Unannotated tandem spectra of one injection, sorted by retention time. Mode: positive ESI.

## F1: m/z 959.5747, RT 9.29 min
335.2599 6
959.5738 100

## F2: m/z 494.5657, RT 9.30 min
270.3197 4
494.5677 100

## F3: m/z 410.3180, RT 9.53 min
150.0676 10
151.0748 100
152.0802 13
189.0907 14
191.1065 16
203.1098 9
205.1266 7
206.1279 6
217.1192 6
218.1284 7

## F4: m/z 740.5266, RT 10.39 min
123.1176 6
263.2355 8
306.2781 9
337.2685 5
599.4433 5
599.5046 100
600.5093 55
601.5126 11
738.4941 5

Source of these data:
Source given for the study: food metagenome
Instrument: maXis
Preparation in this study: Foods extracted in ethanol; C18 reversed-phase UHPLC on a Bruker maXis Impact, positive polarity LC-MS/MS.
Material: food
Method: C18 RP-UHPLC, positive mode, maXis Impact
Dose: 10x dilution
Extract: ethanol
Study: FOOD Project - Plate 1
Tags: Global FoodOmics, plate_1, simple and complex
